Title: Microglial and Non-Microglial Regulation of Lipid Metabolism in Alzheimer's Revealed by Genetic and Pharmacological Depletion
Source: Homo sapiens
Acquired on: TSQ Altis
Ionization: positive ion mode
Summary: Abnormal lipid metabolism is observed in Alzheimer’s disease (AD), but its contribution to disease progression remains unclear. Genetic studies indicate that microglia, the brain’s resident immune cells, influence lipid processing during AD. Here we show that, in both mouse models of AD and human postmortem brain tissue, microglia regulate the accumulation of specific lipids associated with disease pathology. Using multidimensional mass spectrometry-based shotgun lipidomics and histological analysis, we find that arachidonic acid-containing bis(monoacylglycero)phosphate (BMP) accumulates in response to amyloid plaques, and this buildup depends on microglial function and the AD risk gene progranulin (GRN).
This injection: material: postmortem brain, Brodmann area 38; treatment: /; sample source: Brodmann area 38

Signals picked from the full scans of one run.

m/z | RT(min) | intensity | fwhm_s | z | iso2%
911.4 | 5.78 | 2.9e5 | 40 | - | -
869.8 | 5.78 | 2.3e5 | 4 | - | -
969.5 | 5.78 | 2.0e5 | 10 | - | -
887.9 | 5.78 | 1.9e5 | 6 | - | -
949.2 | 5.80 | 3.3e5 | 6 | - | -
921.1 | 5.80 | 2.3e5 | 5 | - | -
804.9 | 5.81 | 3.5e5 | 6 | - | -
663.0 | 5.81 | 3.4e5 | 6 | - | -
854.5 | 5.81 | 3.4e5 | 21 | - | -
843.0 | 5.81 | 2.8e5 | 8 | - | -
933.3 | 5.81 | 2.2e5 | 7 | - | -
857.9 | 5.81 | 1.9e5 | 8 | - | -
978.1 | 5.81 | 1.6e5 | 13 | - | -
865.6 | 5.82 | 3.6e5 | 23 | - | -
883.4 | 5.82 | 3.5e5 | 13 | - | -
805.9 | 5.82 | 3.4e5 | 15 | - | -
967.0 | 5.82 | 2.9e5 | 22 | - | -
976.6 | 5.82 | 2.6e5 | 44 | - | -
924.2 | 5.82 | 2.6e5 | 7 | - | -
981.0 | 5.82 | 2.4e5 | 10 | - | -
627.7 | 5.84 | 3.6e5 | 10 | - | -
678.8 | 5.84 | 3.4e5 | 6 | - | -
956.5 | 5.84 | 3.0e5 | 18 | - | -
960.2 | 5.84 | 3.0e5 | 9 | 1 | -
919.4 | 5.84 | 2.8e5 | 6 | - | -
918.5 | 5.84 | 2.7e5 | 12 | - | -
874.7 | 5.84 | 2.6e5 | 23 | - | -
950.8 | 5.84 | 2.0e5 | 7 | - | -
909.8 | 5.85 | 3.3e5 | 18 | 1 | -
690.5 | 5.85 | 3.2e5 | 8 | - | -
943.3 | 5.85 | 2.9e5 | 9 | - | -
942.2 | 5.85 | 2.9e5 | 18 | - | -
908.8 | 5.85 | 2.8e5 | 25 | - | -
985.7 | 5.85 | 2.6e5 | 38 | - | -
953.9 | 5.85 | 2.6e5 | 18 | - | -
995.9 | 5.85 | 2.4e5 | 27 | - | -
872.7 | 5.85 | 2.3e5 | 316 | - | -
989.4 | 5.85 | 2.2e5 | 5 | - | -
986.8 | 5.86 | 2.9e5 | 44 | - | -
957.9 | 5.86 | 2.7e5 | 30 | 1 | -
977.6 | 5.86 | 2.5e5 | 17 | - | -
664.1 | 5.88 | 3.7e5 | 15 | - | -
744.1 | 5.88 | 3.6e5 | 18 | - | -
957.4 | 5.88 | 2.8e5 | 17 | - | -
985.3 | 5.88 | 2.6e5 | 6 | - | -
869.5 | 5.88 | 2.5e5 | 4 | - | -
839.1 | 5.88 | 2.5e5 | 11 | - | -
888.2 | 5.88 | 2.4e5 | 24 | - | -
980.0 | 5.88 | 1.8e5 | 5 | - | -
706.7 | 5.89 | 3.3e5 | 15 | - | -
935.1 | 5.89 | 3.3e5 | 9 | - | -
751.2 | 5.89 | 2.9e5 | 6 | - | -
974.4 | 5.89 | 2.5e5 | 11 | - | -
828.1 | 5.91 | 3.4e5 | 17 | - | -
874.1 | 5.91 | 3.2e5 | 14 | - | -
877.2 | 5.91 | 2.7e5 | 13 | - | -
876.1 | 5.91 | 2.5e5 | 12 | - | -
882.2 | 5.91 | 2.3e5 | 9 | - | -
953.5 | 5.92 | 3.0e5 | 54 | - | -
916.5 | 5.92 | 3.0e5 | 20 | - | -
847.2 | 5.92 | 2.8e5 | 4 | - | -
854.2 | 5.92 | 2.6e5 | 10 | - | -
990.2 | 5.92 | 2.2e5 | 5 | - | -
906.5 | 5.93 | 3.1e5 | 49 | 1 | -
838.4 | 5.93 | 3.0e5 | 9 | - | -
880.0 | 5.93 | 2.7e5 | 14 | - | -
938.4 | 5.93 | 1.9e5 | 9 | - | -
922.7 | 5.95 | 3.3e5 | 5 | - | -
825.8 | 5.95 | 3.3e5 | 24 | - | -
973.9 | 5.95 | 3.1e5 | 42 | - | -
996.6 | 5.95 | 3.0e5 | 25 | - | -
998.2 | 5.95 | 2.3e5 | 10 | - | -
970.7 | 5.95 | 2.2e5 | 18 | - | -
884.7 | 5.96 | 3.6e5 | 56 | - | -
671.0 | 5.96 | 3.5e5 | 5 | - | -
908.4 | 5.96 | 3.4e5 | 10 | - | -
956.8 | 5.96 | 2.6e5 | 39 | - | -
990.8 | 5.96 | 2.5e5 | 24 | - | -
987.9 | 5.96 | 2.4e5 | 20 | - | -
707.2 | 5.97 | 3.6e5 | 20 | - | -
690.2 | 5.97 | 3.3e5 | 18 | - | -
868.5 | 5.97 | 3.3e5 | 48 | 1 | -
912.5 | 5.97 | 2.8e5 | 13 | - | -
955.3 | 5.97 | 2.5e5 | 12 | - | -
663.7 | 5.99 | 3.5e5 | 6 | - | -
905.6 | 5.99 | 2.9e5 | 16 | - | -
997.5 | 5.99 | 2.8e5 | 37 | - | -
990.6 | 5.99 | 2.6e5 | 26 | - | -
892.2 | 5.99 | 2.4e5 | 27 | - | -
995.1 | 5.99 | 2.1e5 | 10 | - | -
838.1 | 6.01 | 3.4e5 | 10 | - | -
904.2 | 6.01 | 2.5e5 | 22 | - | -
941.8 | 6.03 | 3.3e5 | 3 | 1 | -
979.2 | 6.03 | 3.0e5 | 11 | - | -
898.9 | 6.03 | 2.8e5 | 19 | - | -
866.3 | 6.03 | 2.4e5 | 3 | - | -
982.7 | 6.03 | 2.1e5 | 18 | - | -
964.3 | 6.04 | 3.2e5 | 9 | - | -
846.1 | 6.04 | 2.8e5 | 10 | - | -
937.1 | 6.04 | 2.7e5 | 26 | - | -
